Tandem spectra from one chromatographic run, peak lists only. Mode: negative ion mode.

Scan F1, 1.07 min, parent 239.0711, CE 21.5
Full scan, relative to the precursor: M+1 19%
{"mass": [83.012, 93.033, 117.033, 151.112, 167.107, 195.138, 223.027, 239.071], "int": [12, 279, 14, 20, 16, 165, 22, 1000]}

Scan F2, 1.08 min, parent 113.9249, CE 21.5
{"mass": [68.994, 69.962, 69.998, 97.930, 113.925], "int": [371, 168, 367, 96, 1000]}

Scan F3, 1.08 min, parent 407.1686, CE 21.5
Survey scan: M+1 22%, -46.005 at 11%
{"mass": [68.994, 99.924, 112.984], "int": [79, 80, 1000]}

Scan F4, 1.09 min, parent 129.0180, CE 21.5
{"mass": [54.031, 57.033, 85.028, 129.018], "int": [555, 651, 1000, 638]}

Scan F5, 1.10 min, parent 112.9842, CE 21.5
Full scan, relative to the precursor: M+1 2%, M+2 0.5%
{"mass": [68.994, 112.984], "int": [1000, 99]}

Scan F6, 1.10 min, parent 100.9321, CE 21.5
{"mass": [75.041, 79.944, 83.929, 100.932], "int": [6, 6, 10, 1000]}

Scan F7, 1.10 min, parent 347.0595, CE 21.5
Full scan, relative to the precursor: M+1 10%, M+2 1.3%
{"mass": [68.994, 112.984], "int": [70, 1000]}

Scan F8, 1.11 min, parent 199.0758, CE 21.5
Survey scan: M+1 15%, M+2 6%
{"mass": [93.033, 154.894, 155.107, 155.892, 199.076], "int": [378, 64, 59, 70, 1000]}

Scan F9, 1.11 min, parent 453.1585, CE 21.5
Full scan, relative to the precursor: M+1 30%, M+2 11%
{"mass": [100.932, 112.984, 115.919, 158.974], "int": [180, 60, 310, 1000]}

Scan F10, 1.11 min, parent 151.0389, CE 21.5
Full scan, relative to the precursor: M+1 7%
{"mass": [90.932, 91.930, 92.927, 93.033, 93.946, 118.898, 121.028, 136.015, 149.023, 151.039], "int": [146, 93, 66, 52, 68, 217, 77, 640, 218, 1000]}

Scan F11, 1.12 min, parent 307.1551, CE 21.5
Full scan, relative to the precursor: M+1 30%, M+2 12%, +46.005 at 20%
{"mass": [69.971, 69.974, 112.984, 193.086, 219.175, 220.147, 235.171, 263.165, 289.181, 307.157], "int": [136, 809, 664, 355, 631, 205, 234, 224, 404, 1000]}

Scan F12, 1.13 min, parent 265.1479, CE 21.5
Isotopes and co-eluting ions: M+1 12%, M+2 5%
{"mass": [96.958, 265.148], "int": [11, 1000]}

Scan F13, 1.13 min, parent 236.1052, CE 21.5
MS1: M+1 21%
{"mass": [192.115, 218.095, 221.150, 236.105], "int": [18, 9, 5, 1000]}

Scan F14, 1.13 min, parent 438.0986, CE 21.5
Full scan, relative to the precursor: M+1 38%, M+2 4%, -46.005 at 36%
{"mass": [99.924, 100.932, 115.919, 116.927, 144.922, 171.946, 358.088, 393.101], "int": [255, 234, 463, 160, 780, 106, 178, 1000]}

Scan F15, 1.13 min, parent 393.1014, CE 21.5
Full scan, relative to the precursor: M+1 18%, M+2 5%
{"mass": [99.924, 115.919, 116.927, 171.946, 172.953, 320.073, 321.075, 336.030, 375.090, 393.101], "int": [24, 9, 41, 126, 12, 45, 9, 24, 27, 1000]}

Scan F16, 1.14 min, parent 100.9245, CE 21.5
{"mass": [99.924, 100.925, 100.932, 101.059, 101.065], "int": [338, 542, 1000, 37, 7]}

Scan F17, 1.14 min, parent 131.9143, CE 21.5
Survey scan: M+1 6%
{"mass": [99.924, 100.932, 115.919], "int": [195, 55, 1000]}

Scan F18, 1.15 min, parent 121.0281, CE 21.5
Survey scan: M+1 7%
{"mass": [108.020, 121.028], "int": [6, 1000]}

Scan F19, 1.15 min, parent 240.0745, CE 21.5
{"mass": [69.048, 69.053, 93.033, 101.059, 154.062, 155.066, 195.138, 196.142, 224.029, 240.074], "int": [111, 313, 79, 42, 65, 84, 101, 1000, 44, 437]}

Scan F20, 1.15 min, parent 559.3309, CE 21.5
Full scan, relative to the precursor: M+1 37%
{"mass": [265.148], "int": [1000]}

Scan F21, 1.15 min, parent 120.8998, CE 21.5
{"mass": [120.900, 120.921, 120.986, 121.028, 121.073], "int": [11, 5, 8, 1000, 7]}

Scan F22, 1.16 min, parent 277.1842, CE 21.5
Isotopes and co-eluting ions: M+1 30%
{"mass": [79.957, 277.184], "int": [15, 1000]}

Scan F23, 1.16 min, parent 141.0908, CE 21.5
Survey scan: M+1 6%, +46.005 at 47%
{"mass": [56.046, 97.063, 99.080, 141.091], "int": [20, 22, 44, 1000]}

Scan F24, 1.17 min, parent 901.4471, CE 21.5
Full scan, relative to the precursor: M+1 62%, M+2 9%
{"mass": [265.148], "int": [1000]}

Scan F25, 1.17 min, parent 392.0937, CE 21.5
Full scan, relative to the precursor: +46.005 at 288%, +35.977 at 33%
{"mass": [99.924, 110.063, 115.919, 116.927, 171.945, 233.025, 320.072, 333.023, 392.096], "int": [1000, 82, 149, 446, 343, 82, 218, 81, 292]}

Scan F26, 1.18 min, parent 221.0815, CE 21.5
{"mass": [71.049, 221.083], "int": [339, 1000]}

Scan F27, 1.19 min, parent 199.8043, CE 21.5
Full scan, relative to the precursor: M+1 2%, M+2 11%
{"mass": [155.892, 162.838, 164.835, 199.804], "int": [12, 163, 148, 1000]}

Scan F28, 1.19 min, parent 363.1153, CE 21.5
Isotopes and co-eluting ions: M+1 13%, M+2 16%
{"mass": [71.089, 71.093, 96.959, 178.895, 265.148, 303.181], "int": [41, 70, 1000, 48, 253, 66]}

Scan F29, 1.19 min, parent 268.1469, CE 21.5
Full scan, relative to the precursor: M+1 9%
{"mass": [59.012, 69.973, 69.977, 141.091, 142.094, 221.841, 223.133, 224.173, 250.152, 268.146], "int": [30, 92, 18, 36, 37, 17, 15, 179, 28, 1000]}

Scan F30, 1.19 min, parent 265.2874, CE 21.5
{"mass": [69.644, 96.958], "int": [1000, 566]}

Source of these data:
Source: Solanum lycopersicum
Instrument: Thermo Q Exactive Plus Orbitrap
Study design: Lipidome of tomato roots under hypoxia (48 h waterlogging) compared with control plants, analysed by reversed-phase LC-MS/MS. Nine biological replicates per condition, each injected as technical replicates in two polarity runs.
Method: C30 reversed phase, negative mode
Material: roots
Treatment: hypoxia (48 h waterlogging)
Strain: Moneymaker
Extract: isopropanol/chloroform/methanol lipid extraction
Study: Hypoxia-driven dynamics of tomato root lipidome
